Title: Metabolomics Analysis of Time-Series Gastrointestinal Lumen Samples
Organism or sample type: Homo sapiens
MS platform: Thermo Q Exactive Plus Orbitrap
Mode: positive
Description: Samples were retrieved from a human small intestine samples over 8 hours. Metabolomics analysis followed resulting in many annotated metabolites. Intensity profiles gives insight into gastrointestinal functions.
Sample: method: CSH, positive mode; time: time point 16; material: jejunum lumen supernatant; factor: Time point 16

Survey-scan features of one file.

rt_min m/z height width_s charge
7.44 667.529 1.6e5 3 1
7.45 214.148 7.5e5 15 -
7.45 893.559 3.3e5 5 1
7.46 196.161 1.5e5 37 -
7.47 142.004 3.9e5 42 -
7.47 917.667 1.1e5 4 -
7.48 214.151 5.8e5 8 -
7.48 214.036 5.5e5 11 -
7.48 198.179 2.1e5 3 -
7.50 214.032 6.9e5 13 -
7.51 214.145 4.8e5 5 -
7.51 209.202 1.4e5 10 -
7.51 198.197 1.3e5 5 -
7.51 214.064 1.3e5 10 -
7.51 321.261 1.1e5 6 -
7.53 284.911 1.2e5 7 -
7.54 196.180 1.5e5 5 -
7.54 353.270 3.1e5 5 -
7.55 805.636 2.8e5 7 1
7.55 747.610 1.6e5 4 -
7.55 556.863 1.5e5 7 -
7.56 828.696 2.7e5 5 1
7.56 810.681 2.6e5 5 1
7.58 214.068 2.2e5 13 -
7.59 214.110 3.1e5 15 -
7.59 680.585 1.4e5 4 -
7.60 214.033 7.4e5 4 1
7.60 159.027 1.5e5 25 -
7.60 789.613 1.5e5 3 -
7.60 140.998 1.2e5 5 -
7.61 832.244 6.4e5 5 1
7.61 214.151 5.3e5 2 -
7.61 1009.807 1.9e5 4 -
7.61 576.537 1.5e5 5 -
7.63 139.124 7.9e5 74 -
7.63 214.145 5.4e5 4 -
7.63 534.875 2.0e5 107 -
7.63 893.558 1.5e5 4 1
7.64 614.574 2.4e5 4 1
7.64 871.577 4.8e5 5 1
